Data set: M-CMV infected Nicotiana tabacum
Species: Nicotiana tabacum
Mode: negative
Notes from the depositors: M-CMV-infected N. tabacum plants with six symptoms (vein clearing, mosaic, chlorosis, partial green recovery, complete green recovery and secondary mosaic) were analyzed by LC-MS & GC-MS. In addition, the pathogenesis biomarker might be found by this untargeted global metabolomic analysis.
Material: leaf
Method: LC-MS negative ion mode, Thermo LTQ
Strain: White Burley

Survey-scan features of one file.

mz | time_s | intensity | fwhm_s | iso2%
309.1 | 83 | 1.1e3 | 2 | -
265.0 | 83 | 1.0e3 | 2 | -
346.2 | 83 | 1.0e3 | 2 | -
423.2 | 83 | 9.0e2 | 3 | -
381.2 | 83 | 8.5e2 | 3 | -
319.4 | 83 | 8.1e2 | 3 | -
439.6 | 83 | 6.6e2 | 2 | -
321.1 | 83 | 6.1e2 | 3 | -
497.2 | 83 | 5.7e2 | 2 | -
382.9 | 83 | 5.6e2 | 3 | -
176.0 | 84 | 2.8e3 | 3 | -
418.3 | 84 | 2.4e3 | 2 | -
251.0 | 84 | 2.2e3 | 3 | -
345.2 | 84 | 2.2e3 | 2 | -
205.0 | 84 | 1.9e3 | 3 | -
192.1 | 84 | 1.9e3 | 5 | -
217.1 | 84 | 1.5e3 | 2 | -
304.1 | 84 | 1.4e3 | 3 | -
320.2 | 84 | 1.1e3 | 2 | -
324.2 | 84 | 8.9e2 | 3 | -
194.0 | 84 | 8.3e2 | 10 | -
502.3 | 84 | 6.8e2 | 2 | -
739.0 | 84 | 5.5e2 | 3 | -
188.1 | 84 | 1.5e3 | 3 | -
291.2 | 84 | 9.2e2 | 5 | -
215.0 | 84 | 8.7e2 | 2 | -
226.0 | 84 | 6.4e2 | 2 | -
247.8 | 85 | 6.2e2 | 3 | -
727.3 | 85 | 5.6e2 | 3 | -
202.0 | 85 | 5.2e2 | 2 | -
192.9 | 85 | 3.6e3 | 52 | -
323.3 | 85 | 1.4e3 | 3 | -
359.1 | 85 | 8.4e2 | 1 | -
437.1 | 86 | 2.2e3 | 2 | 20
240.1 | 86 | 1.3e3 | 3 | -
388.3 | 86 | 8.1e2 | 2 | -
325.3 | 86 | 8.0e2 | 2 | -
315.1 | 86 | 1.7e3 | 2 | -
451.2 | 86 | 1.1e3 | 4 | -
302.1 | 86 | 1.1e3 | 2 | -
